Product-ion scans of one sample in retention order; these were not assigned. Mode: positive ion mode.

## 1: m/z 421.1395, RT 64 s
# > 60 %
421.1413
# 5–25 %
361.1477
# ≤ 5 %
133.0713	231.0063	256.9966	287.1398	305.1016	360.8400	403.3176	403.3377

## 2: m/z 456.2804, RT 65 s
# > 60 %
456.2785
# 5–25 %
59.0631	88.1134	156.1378	439.3318
# ≤ 5 %
263.1258	279.2382	397.2029	403.3204	421.3379

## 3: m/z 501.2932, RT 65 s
# > 60 %
501.2933
# 5–25 %
59.0625	119.0868	419.1878
# ≤ 5 %
360.2686	415.2084	456.2894	465.3765	466.3614	483.3878

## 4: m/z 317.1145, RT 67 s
# > 60 %
317.1130
# 25–60 %
282.2504
# 5–25 %
256.9608	300.2608
# ≤ 5 %
95.0884	236.2441	254.2548	264.2406	281.2429	299.2562

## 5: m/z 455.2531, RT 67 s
# > 60 %
455.2524
# 25–60 %
59.0627
# ≤ 5 %
384.3384	395.1612	401.3493	419.3608	420.3137	437.3463	438.3354

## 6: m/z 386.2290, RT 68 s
# > 60 %
219.1361	313.1202	369.2025
# 25–60 %
119.0842	173.1315	215.1443	369.1794
# 5–25 %
88.1134	159.0796	201.1283

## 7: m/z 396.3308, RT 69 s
# > 60 %
379.3037	396.3273
# 5–25 %
89.0614	133.0851	229.2065	239.1492
# ≤ 5 %
118.0985	177.1126	337.2092	361.2726

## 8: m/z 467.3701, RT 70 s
# > 60 %
431.3477	467.3640
# 25–60 %
449.3639
# 5–25 %
389.3368	395.3271	403.3624	406.1689	407.1658	413.3428	432.3141

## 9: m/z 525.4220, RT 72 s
# > 60 %
525.4265
# 5–25 %
59.0638	111.0898	452.1594	482.2335	490.3632	508.2471
# ≤ 5 %
129.0970	164.0034	452.1918

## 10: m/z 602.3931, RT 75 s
# > 60 %
544.3387
# 5–25 %
184.0721	526.3283	602.3931

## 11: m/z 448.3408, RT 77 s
# > 60 %
431.1739	448.3404
# 5–25 %
375.1116
# ≤ 5 %
147.1179	223.0532	271.2041	279.1172	319.0465	335.1726	413.2878

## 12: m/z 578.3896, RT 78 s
# > 60 %
520.3392
# 5–25 %
184.0728	502.3289	578.3948
# ≤ 5 %
104.1073

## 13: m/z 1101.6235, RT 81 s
# > 60 %
1101.6241
# 5–25 %
558.2947	582.2941
# ≤ 5 %
499.2207	523.2188	566.3271

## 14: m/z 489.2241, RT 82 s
# > 60 %
489.2280
# 5–25 %
59.0628	472.2754
# ≤ 5 %
105.0723	119.0835	120.0869	249.1171	416.2089	416.2298	487.6727

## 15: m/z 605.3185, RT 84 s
# > 60 %
605.3193
# 5–25 %
520.3401	547.3568
# ≤ 5 %
59.0627	184.0734	317.1727	377.1227	545.3081	545.3400	546.3419

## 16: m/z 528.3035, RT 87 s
# > 60 %
528.3056
# 25–60 %
387.2896
# ≤ 5 %
59.0629	219.1761	356.2902	457.3717	475.3781	493.3838	510.3044	511.3961

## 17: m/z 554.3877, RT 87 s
# > 60 %
496.3400
# 25–60 %
184.0729
# 5–25 %
519.4070	554.3929
# ≤ 5 %
478.3218	501.3883	537.4096

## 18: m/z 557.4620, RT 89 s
# > 60 %
371.2275	372.2300	522.4225
# 25–60 %
540.4299
# 5–25 %
89.0610	133.0846	177.1131	486.4008	499.3420	504.4110

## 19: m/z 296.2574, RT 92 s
# > 60 %
149.0237
# 5–25 %
205.0860	279.1605
# ≤ 5 %
121.0282	296.2581

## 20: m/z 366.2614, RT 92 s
# > 60 %
88.1135
# 25–60 %
366.2622
# 5–25 %
195.1250	349.2950
# ≤ 5 %
88.0767

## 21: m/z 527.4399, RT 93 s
# > 60 %
527.4393
# 5–25 %
59.0628	459.2537	510.3178
# ≤ 5 %
104.1069	184.0728	386.2734	468.2598	492.3573	518.3055

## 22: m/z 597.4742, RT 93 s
# > 60 %
597.4738
# 25–60 %
496.3411
# 5–25 %
59.0644	104.1102	497.3366	518.3199
# ≤ 5 %
184.0725	319.1174	478.3280	537.2968

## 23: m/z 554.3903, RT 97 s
# > 60 %
496.3387
# 5–25 %
184.0732	478.3290	554.3920
# ≤ 5 %
104.1077

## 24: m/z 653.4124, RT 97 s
# > 60 %
526.3018
# 25–60 %
653.4170
# 5–25 %
104.1081	577.1556
# ≤ 5 %
301.1418	518.3143	526.8040	534.2882	594.3066	633.1899

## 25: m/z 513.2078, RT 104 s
# > 60 %
457.1493
# 25–60 %
513.2138
# 5–25 %
133.0847	250.9860	327.2005	328.2044	496.3958
# ≤ 5 %
89.0595	177.1096	393.1862

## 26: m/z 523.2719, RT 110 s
# > 60 %
184.0733	505.3481
# 25–60 %
185.0761
# 5–25 %
104.1073	105.1105	125.0001	340.2931	523.2650
# ≤ 5 %
59.0629	521.6898

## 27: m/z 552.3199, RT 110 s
# > 60 %
88.1133
# 25–60 %
59.0632	237.1620	279.1603	494.2475	509.2868	517.3992	535.3817	535.4010	535.4370

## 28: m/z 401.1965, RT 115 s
# > 60 %
401.1968
# 5–25 %
319.1960	341.1845
# ≤ 5 %
59.0617	341.0904	341.1100	360.1956	360.2225	365.3383	383.3010

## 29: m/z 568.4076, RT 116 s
# > 60 %
510.3552
# 5–25 %
184.0734	492.3458	568.4055

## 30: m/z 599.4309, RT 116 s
# > 60 %
319.1951	599.4387
# ≤ 5 %
59.0628	219.1733	337.2029	470.2282

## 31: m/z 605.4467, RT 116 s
# > 60 %
325.2131	605.4386
# 5–25 %
326.2184
# ≤ 5 %
301.1391	327.2036	327.2241	485.3138	545.2461	569.4241	603.4903

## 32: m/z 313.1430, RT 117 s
# > 60 %
91.0560	149.0225	313.1465
# 25–60 %
205.0882
# 5–25 %
161.1353	239.0687	239.0821	295.2455
# ≤ 5 %
235.1507	296.2035

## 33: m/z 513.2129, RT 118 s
# > 60 %
457.1520
# 25–60 %
513.2155
# 5–25 %
184.0729	495.3513
# ≤ 5 %
185.0782	186.0757	393.1823

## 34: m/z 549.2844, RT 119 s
# > 60 %
532.2759
# 25–60 %
490.2390
# 5–25 %
59.0634	104.1086	119.0863	120.0894	184.0707	398.2056	489.2219
# ≤ 5 %
263.1288

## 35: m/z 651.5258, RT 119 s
# > 60 %
651.5297
# 5–25 %
59.0628	595.2723
# ≤ 5 %
219.1746	510.3565	532.3176	534.3302	595.2317	595.2526	634.3740

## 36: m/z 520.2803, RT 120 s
# > 60 %
503.2520
# 25–60 %
447.1928
# 5–25 %
184.0731	313.1200	461.2415	520.2848
# ≤ 5 %
227.0461	283.1053	369.1783	502.3992

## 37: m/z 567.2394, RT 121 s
# > 60 %
567.2400
# 5–25 %
59.0631
# ≤ 5 %
507.2139	507.3373	509.3757	509.3984	526.2328	526.2670	532.4525	549.4630

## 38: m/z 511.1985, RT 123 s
# > 60 %
184.0732
# 25–60 %
185.0764	493.3477	511.1977
# 5–25 %
104.1076	105.1105	125.0000	328.2938	455.1337
# ≤ 5 %
86.0980

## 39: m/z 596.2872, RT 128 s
# > 60 %
596.2897
# 25–60 %
578.4835
# 5–25 %
88.1123	391.3518	511.2197	543.4539	560.4861	578.5175	579.4494	579.4952

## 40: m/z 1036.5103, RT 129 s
# > 60 %
531.2741
# 25–60 %
548.2996	1036.5095
# 5–25 %
397.2018
# ≤ 5 %
119.0858	411.1818

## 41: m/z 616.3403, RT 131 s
# > 60 %
616.3426
# 5–25 %
86.0731	336.2126	337.2352	338.2392	557.1634	575.4208
# ≤ 5 %
319.1941	498.1626	556.3362

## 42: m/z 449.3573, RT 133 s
# > 60 %
449.3516
# 5–25 %
59.0617	355.2823	389.3421	403.3612	413.3448	431.3532
# ≤ 5 %
261.2456	343.2706	413.3298

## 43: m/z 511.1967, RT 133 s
# > 60 %
511.1998
# 5–25 %
184.0745	455.1363	493.3440
# ≤ 5 %
104.1087	125.0026	185.0764	258.1115	293.1956	494.2538

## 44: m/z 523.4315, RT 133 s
# > 60 %
523.4277
# 25–60 %
184.0710	505.4207
# 5–25 %
185.0746	459.4058	463.2033	463.2960	469.3971	487.4294	505.3479

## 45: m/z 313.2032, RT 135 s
# > 60 %
295.1962
# 5–25 %
91.0563	149.0230	205.0832	313.2073

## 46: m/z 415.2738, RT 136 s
# > 60 %
295.1946
# 5–25 %
313.2057	355.2200
# ≤ 5 %
119.0860	296.1948	355.2532

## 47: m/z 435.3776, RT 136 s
# > 60 %
59.0632	229.0024	377.1990	417.3328
# 25–60 %
353.2252	417.1935
# 5–25 %
117.0093	165.0331	295.1883	399.3233

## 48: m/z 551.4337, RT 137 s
# > 60 %
295.1926	551.4384
# 5–25 %
534.2933
# ≤ 5 %
119.0847	184.0744	238.1767	309.1315	313.2114	491.2821	533.4431

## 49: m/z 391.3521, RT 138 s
# > 60 %
149.0230
# 25–60 %
391.3554
# 5–25 %
59.0630	167.0343	279.1618
# ≤ 5 %
71.0871	121.0291	261.1547

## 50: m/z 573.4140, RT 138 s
# > 60 %
573.4193
# 5–25 %
453.1815	555.4355
# ≤ 5 %
217.0506	261.0427	317.1841	513.2231	513.3188	519.4270	537.4214

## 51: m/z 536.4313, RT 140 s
# > 60 %
478.2006	519.4061
# 25–60 %
347.2937	501.4105
# 5–25 %
221.1484	223.1714	281.0511	465.3718	483.3796	501.3905

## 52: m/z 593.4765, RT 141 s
# > 60 %
593.4726
# 5–25 %
557.4570	558.4568	575.4613	576.4727
# ≤ 5 %
279.2335	340.2578	403.3509	533.3394	540.4729

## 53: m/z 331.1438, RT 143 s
# > 60 %
220.1236	235.1463	331.1453
# 5–25 %
91.0543	98.9842	149.0227	205.1023	236.1183	251.1443	314.1492

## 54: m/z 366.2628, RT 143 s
# > 60 %
88.1135
# 25–60 %
366.2655
# 5–25 %
306.2301	325.1959
# ≤ 5 %
88.0788	199.1076	307.2330

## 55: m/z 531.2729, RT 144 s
# > 60 %
531.2719
# 25–60 %
119.0858	472.3079
# 5–25 %
133.0640	263.1259	397.2006	411.1797	471.3047
# ≤ 5 %
104.1089	307.1208

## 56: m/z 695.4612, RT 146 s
# > 60 %
554.3338
# 25–60 %
695.4594
# 5–25 %
104.1067	580.5405	635.4473
# ≤ 5 %
59.0618	262.0801	554.8329	605.1862	635.2542

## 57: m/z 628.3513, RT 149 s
# > 60 %
546.3542	628.3564
# 25–60 %
487.2823
# 5–25 %
415.2488	465.2344	568.3369	611.4720
# ≤ 5 %
341.3046	346.0135	587.4971

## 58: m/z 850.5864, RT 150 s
# > 60 %
850.5885
# 25–60 %
546.3532
# 5–25 %
465.2359	487.2802
# ≤ 5 %
104.1086	568.3373

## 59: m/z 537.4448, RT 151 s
# > 60 %
537.4481
# 5–25 %
59.0619	277.2159	484.3966	520.4061
# ≤ 5 %
295.2159	477.3197	479.1995	519.3998	519.4481

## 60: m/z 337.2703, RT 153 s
# > 60 %
337.2703
# 25–60 %
59.0628
# ≤ 5 %
151.0941	201.0478	279.0914

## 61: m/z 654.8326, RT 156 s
# > 60 %
637.3038
# 25–60 %
581.2419	638.3087
# 5–25 %
525.1794	582.2463
# ≤ 5 %
337.0225	393.0876	469.1144	526.1811

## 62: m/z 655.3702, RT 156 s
# > 60 %
638.3057
# 25–60 %
582.2438
# 5–25 %
526.1823	581.2402	637.3032
# ≤ 5 %
337.0227	393.0849	525.1779

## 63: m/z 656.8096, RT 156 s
# > 60 %
637.3036	639.3085
# 25–60 %
581.2410	583.2460	656.8054
# 5–25 %
525.1799	527.1868	582.2414	640.3121	654.3328

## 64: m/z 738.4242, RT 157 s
# > 60 %
738.4214
# 5–25 %
102.1283	581.2383	637.2992
# ≤ 5 %
101.1074	102.0911	525.1791	736.0751

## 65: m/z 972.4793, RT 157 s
# > 60 %
637.3054
# 25–60 %
654.3325	972.4805
# 5–25 %
581.2433	638.3083

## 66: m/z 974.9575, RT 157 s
# > 60 %
637.3040	659.2870	974.9581
# 5–25 %
581.2373	638.3086	654.3306	966.4457
# ≤ 5 %
639.3149	660.2814

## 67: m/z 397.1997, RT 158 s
# > 60 %
397.2010
# 25–60 %
119.0865	263.1286
# 5–25 %
133.0650	315.2267
# ≤ 5 %
135.0826	207.1032	337.1786	365.3065	379.2906

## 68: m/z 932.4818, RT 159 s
# > 60 %
637.3045
# 25–60 %
654.3293
# 5–25 %
581.2404	932.4805

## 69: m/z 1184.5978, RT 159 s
# > 60 %
531.2729	1184.5967
# 5–25 %
397.1985	548.2985	637.3005	654.3281
# ≤ 5 %
119.0856	411.1799

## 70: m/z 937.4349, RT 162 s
# > 60 %
659.2861	937.4393
# 25–60 %
301.1397

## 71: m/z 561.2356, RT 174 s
# > 60 %
561.2331
# ≤ 5 %
59.0607	501.3016	502.2963	505.1539	525.4920	543.4612	543.4789

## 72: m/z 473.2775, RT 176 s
# > 60 %
59.0628
# 25–60 %
88.1124	438.3711
# 5–25 %
88.0726	124.1147	378.3334	413.2566	438.4058
# ≤ 5 %
111.1157	386.3062

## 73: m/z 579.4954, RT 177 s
# > 60 %
301.1409
# ≤ 5 %
561.4918

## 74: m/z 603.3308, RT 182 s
# > 60 %
603.3349
# 5–25 %
323.2757	435.1713
# ≤ 5 %
59.0627	229.0043	325.2668	379.1053	543.3640	543.3909	585.4684

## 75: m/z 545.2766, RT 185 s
# > 60 %
435.1679	545.2820
# 25–60 %
229.0038
# 5–25 %
165.0303	183.0407	321.2478	379.0914	485.1965	485.2212	527.4211

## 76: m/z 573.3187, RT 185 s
# > 60 %
573.3204
# 25–60 %
161.1307
# 5–25 %
119.0853	133.0983	277.2088	411.1839	538.4050	555.4330
# ≤ 5 %
263.1330	556.4198

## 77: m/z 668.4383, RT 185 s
# > 60 %
668.4400
# 5–25 %
59.0635	633.5256	651.3245	651.3425
# ≤ 5 %
88.1109	309.2089	605.4850	615.5058	651.4740

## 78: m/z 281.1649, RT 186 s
# > 60 %
150.0266	151.0276
# 25–60 %
149.0233	281.1649
# 5–25 %
206.0894	207.0923
# ≤ 5 %
121.0274	122.0307	123.0334	205.0828

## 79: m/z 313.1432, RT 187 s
# > 60 %
91.0551	149.0236
# 25–60 %
205.0843	313.1456
# ≤ 5 %
59.0610	65.0421	121.0269	239.0675	281.2438	296.2130

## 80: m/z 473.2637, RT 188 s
# > 60 %
473.2635
# 5–25 %
59.0643
# ≤ 5 %
195.0848	301.1231	413.2619	413.2860	414.3019	420.2309	420.3929	456.3748

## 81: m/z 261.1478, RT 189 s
# > 60 %
98.9757	159.0009
# 25–60 %
139.9982	201.0556	226.1766
# 5–25 %
99.9782	124.1123	159.9966	165.0898	243.1144

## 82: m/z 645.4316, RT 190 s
# > 60 %
301.1403
# 5–25 %
367.2751	367.2937
# ≤ 5 %
301.0847	585.3918	585.4170	603.4184

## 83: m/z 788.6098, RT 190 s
# > 60 %
443.2686	444.2716	728.5436
# 25–60 %
309.2101
# 5–25 %
184.0727	310.2157	383.2460	384.2470	654.5059	668.5225

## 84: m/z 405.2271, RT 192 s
# > 60 %
323.2251
# 25–60 %
405.2278
# 5–25 %
341.2369	364.2524
# ≤ 5 %
327.2904	345.2186	345.2893

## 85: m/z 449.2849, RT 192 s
# > 60 %
59.0633	367.2813
# 25–60 %
389.2625	449.2844
# 5–25 %
104.9914	243.0134
# ≤ 5 %
315.2260	389.3030	417.1753	431.3440

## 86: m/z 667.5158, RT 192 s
# > 60 %
667.5173
# 5–25 %
309.2092	323.2242	607.4953
# ≤ 5 %
341.2350	383.2444	415.2754	649.4976

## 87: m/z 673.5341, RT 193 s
# > 60 %
329.2424	673.5344
# 5–25 %
367.2803
# ≤ 5 %
389.2604	613.5095

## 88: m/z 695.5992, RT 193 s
# > 60 %
351.3077
# 25–60 %
695.5973
# 5–25 %
350.3044	580.5399
# ≤ 5 %
635.4648

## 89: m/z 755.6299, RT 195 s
# > 60 %
695.5137	755.6406
# 25–60 %
329.2477	411.2424
# 5–25 %
365.2761	471.2647	635.4789	693.4724	695.4251	711.5111

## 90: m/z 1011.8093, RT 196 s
# > 60 %
667.5193	1011.8015
# 5–25 %
621.4487	727.4359	727.5340	951.6869	951.7274	951.7684
# ≤ 5 %
383.2338	951.6483

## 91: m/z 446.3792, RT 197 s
# > 60 %
446.3810
# 25–60 %
405.2315
# 5–25 %
59.0624	281.2472	299.2603	405.3057	405.3239	411.3137	411.3842	429.3864

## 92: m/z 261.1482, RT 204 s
# > 60 %
98.9750	158.9997	159.0337	160.0021
# 25–60 %
140.0030	141.0055	201.0565	219.9163
# 5–25 %
98.9858	99.9802

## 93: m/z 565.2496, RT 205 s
# > 60 %
565.2481
# 25–60 %
509.1821
# 5–25 %
215.1452	223.0549	279.1104	453.1348	529.4702	548.3437
# ≤ 5 %
505.1563	512.4139

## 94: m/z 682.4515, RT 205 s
# > 60 %
531.2628	665.3245	665.3544
# 25–60 %
59.0608	119.0888	133.0648	237.1676	397.2087	531.3036	673.9835

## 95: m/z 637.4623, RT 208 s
# > 60 %
637.4668
# 5–25 %
581.2446	628.9532
# ≤ 5 %
89.0604	133.0858	177.1118	221.1359	525.1693	601.4255	635.4266

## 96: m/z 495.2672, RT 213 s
# > 60 %
413.2658
# 25–60 %
495.2740
# 5–25 %
477.2331
# ≤ 5 %
301.1317	374.9383

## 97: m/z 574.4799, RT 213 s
# > 60 %
279.1584	557.4585	574.4766
# 25–60 %
149.0232
# 5–25 %
205.0866	277.2155	279.2342	539.4421
# ≤ 5 %
373.3143	521.4431

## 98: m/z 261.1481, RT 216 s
# > 60 %
98.9746	140.0025	160.0028
# 25–60 %
99.9771	140.9889	226.1621
# 5–25 %
59.0634	160.0383	226.1876	243.2061

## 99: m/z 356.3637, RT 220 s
# > 60 %
59.0626	339.3241	356.3604
# 5–25 %
88.1125	253.1379	298.3090	338.3328	339.1666	339.2220	339.2654

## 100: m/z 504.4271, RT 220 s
# > 60 %
428.3641	446.3748	504.4250
# 25–60 %
469.3555
# 5–25 %
133.0642	149.0238	165.0911	327.2852	391.2881	487.2957

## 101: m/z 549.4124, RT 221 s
# > 60 %
549.4169
# 25–60 %
540.9019
# 5–25 %
133.0857	489.2508
# ≤ 5 %
89.0608	177.1100	317.1046	414.7582	532.2858	532.4368

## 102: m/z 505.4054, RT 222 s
# > 60 %
496.8771
# 5–25 %
59.0627	133.0873	177.1114	362.2274	370.7452	392.2975	445.3899	470.3761	503.3083

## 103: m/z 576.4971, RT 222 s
# > 60 %
559.4713	576.4927
# 5–25 %
279.2298	541.4656
# ≤ 5 %
149.0220	279.1593	280.1613	433.3300	489.3921	523.4332

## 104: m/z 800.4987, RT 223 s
# > 60 %
800.4982
# 25–60 %
391.2841	392.2873
# 5–25 %
149.0244	279.1632	393.2880
# ≤ 5 %
59.0620	150.0244	280.1567	740.3998

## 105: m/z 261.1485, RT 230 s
# > 60 %
98.9762
# 25–60 %
99.9784	140.0033	158.9940	159.0324	160.0361
# 5–25 %
141.0092	141.0367	159.9950	220.0633

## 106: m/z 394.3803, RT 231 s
# > 60 %
59.0628	151.0284	394.3766
# 25–60 %
149.0232	150.0264
# 5–25 %
152.0303	168.0346	169.0369	377.3296
# ≤ 5 %
116.1437

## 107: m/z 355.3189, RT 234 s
# > 60 %
338.3429
# 25–60 %
149.0271	199.9619	279.1551	321.2984	323.2986	355.3202
# 5–25 %
81.0836	88.1131	299.2595

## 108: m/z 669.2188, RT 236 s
# > 60 %
669.2241
# 5–25 %
59.0623	219.1726	565.2083	596.3592
# ≤ 5 %
59.0688	596.3902	609.1611	609.4572	667.0726

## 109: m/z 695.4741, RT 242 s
# > 60 %
580.5392	695.4742
# 25–60 %
219.1737	678.4480
# ≤ 5 %
242.1116	404.2231	460.2786	622.3924	635.3550	678.4005

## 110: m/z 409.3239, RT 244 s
# > 60 %
149.0230	392.2880
# 25–60 %
150.0261	409.3292
# 5–25 %
167.0335	168.0371	279.1595	280.1625
# ≤ 5 %
71.0868	113.1333

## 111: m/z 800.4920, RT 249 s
# > 60 %
391.2868	392.2867	393.2931
# 25–60 %
149.0240	725.4972
# 5–25 %
150.0257	167.0348	280.1658	409.3206	413.2704

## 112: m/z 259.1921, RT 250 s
# > 60 %
98.9769	158.0102
# 25–60 %
259.1942
# 5–25 %
71.9544	153.0889	158.0842	199.0438	242.1549
# ≤ 5 %
140.0727	242.1823

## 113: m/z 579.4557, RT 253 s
# > 60 %
301.1395	579.4556
# 5–25 %
562.4893
# ≤ 5 %
543.4769	544.4814	561.4919

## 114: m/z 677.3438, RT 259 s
# > 60 %
677.3508
# 25–60 %
617.1826
# 5–25 %
184.0718	579.5406	617.3803	617.4368
# ≤ 5 %
59.0610	399.2413	617.2416	659.4357

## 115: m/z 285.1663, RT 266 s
# > 60 %
285.1678
# 5–25 %
142.0863	155.0320	164.9996	181.0110	226.0812	227.0013	229.1042
# ≤ 5 %
135.1216	201.1677

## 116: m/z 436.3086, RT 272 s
# > 60 %
419.1649	436.3140
# 25–60 %
376.2882
# 5–25 %
149.0223	391.2820	419.3153
# ≤ 5 %
147.1134	374.2870	377.1235	418.1514

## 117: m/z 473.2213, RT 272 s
# > 60 %
417.1577
# 25–60 %
473.2206
# 5–25 %
147.0201	165.0300	229.0023	305.0322	361.0962
# ≤ 5 %
147.1157	159.0196	210.9905

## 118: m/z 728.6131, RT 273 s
# > 60 %
391.2832
# 5–25 %
113.1323	149.0233	167.0303	279.1571	728.6102
# ≤ 5 %
261.1559	338.3347

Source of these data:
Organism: Homo sapiens
Material: plasma
Neuropathy: present
Clinical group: normoglycemic
Method: reversed-phase LC-MS positive mode QTOF
Dataset: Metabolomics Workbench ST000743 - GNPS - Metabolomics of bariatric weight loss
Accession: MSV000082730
